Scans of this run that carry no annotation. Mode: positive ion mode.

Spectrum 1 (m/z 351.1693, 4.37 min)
Peak m/z	118.063	120.081	123.053	175.121	190.086	196.095	197.097	265.109	295.097	351.166
RA	12.5	12.0	17.4	22.0	20.3	100.0	11.3	11.5	11.5	11.6

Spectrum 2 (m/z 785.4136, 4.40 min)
Peak m/z	133.087	155.069	169.128	180.100	397.171	455.189	782.254	783.323	783.360	785.412
RA	4.0	7.0	3.4	5.6	5.3	3.4	3.2	4.1	4.0	100.0

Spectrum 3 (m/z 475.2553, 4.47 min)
Peak m/z	125.070	171.076	180.100	183.074	201.123	290.151	349.147	350.172	415.241	475.254
RA	18.3	17.9	78.2	27.4	24.8	19.3	24.5	30.7	14.3	100.0

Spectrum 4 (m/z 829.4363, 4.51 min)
Peak m/z	141.053	155.069	166.088	180.103	229.151	305.185	311.133	484.199	827.347	829.437
RA	24.2	21.8	18.4	22.2	17.3	20.5	18.0	18.1	16.6	100.0

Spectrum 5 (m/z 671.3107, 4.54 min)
Peak m/z	155.070	180.098	182.079	228.131	343.162	344.169	359.158	361.172	469.257	671.312
RA	27.0	40.5	29.0	25.1	71.3	100.0	26.4	99.9	36.4	58.3

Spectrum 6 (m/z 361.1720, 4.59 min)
Peak m/z	160.112	204.059	220.132	221.131	243.082	260.164	285.196	288.113	345.214	361.173
RA	15.8	10.5	100.0	17.6	19.8	10.8	11.4	14.9	13.2	16.2

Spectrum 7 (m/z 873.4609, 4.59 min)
Peak m/z	155.069	166.091	173.127	180.102	245.128	293.143	482.150	565.185	595.244	873.469
RA	30.5	15.1	15.9	34.3	15.2	18.0	14.7	16.7	14.6	100.0

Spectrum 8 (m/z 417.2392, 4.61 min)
Peak m/z	130.063	132.078	155.073	159.089	170.059	180.101	181.103	188.073	190.081	303.167
RA	9.7	8.9	8.5	13.1	12.3	100.0	13.8	8.5	8.2	10.1

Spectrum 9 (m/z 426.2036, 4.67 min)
Peak m/z	126.090	150.091	180.101	181.102	210.109	301.120	302.020	303.026	304.017	424.270
RA	5.0	4.7	100.0	12.2	6.2	9.8	21.0	5.0	13.8	5.0

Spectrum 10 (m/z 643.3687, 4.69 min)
Peak m/z	138.090	166.085	168.101	180.101	181.105	182.079	245.162	287.173	305.184	306.187
RA	7.1	37.0	7.4	77.4	10.9	11.4	24.9	5.2	100.0	27.7

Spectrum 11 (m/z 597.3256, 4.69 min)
Peak m/z	180.102	182.078	292.093	344.174	345.179	470.263	472.245	473.234	595.319	597.320
RA	86.8	39.8	59.6	47.4	82.6	70.9	65.4	44.7	40.7	100.0

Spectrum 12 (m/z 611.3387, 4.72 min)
Peak m/z	180.101	305.185	343.163	344.169	345.178	470.264	486.256	487.265	609.319	611.340
RA	67.2	44.7	38.9	92.8	100.0	53.3	41.7	29.2	53.8	92.9

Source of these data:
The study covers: Homo sapiens, Rattus norvegicus
Instrument: maXis
Preparation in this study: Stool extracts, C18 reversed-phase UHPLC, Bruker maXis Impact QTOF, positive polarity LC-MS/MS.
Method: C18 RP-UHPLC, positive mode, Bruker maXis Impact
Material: stool
Study: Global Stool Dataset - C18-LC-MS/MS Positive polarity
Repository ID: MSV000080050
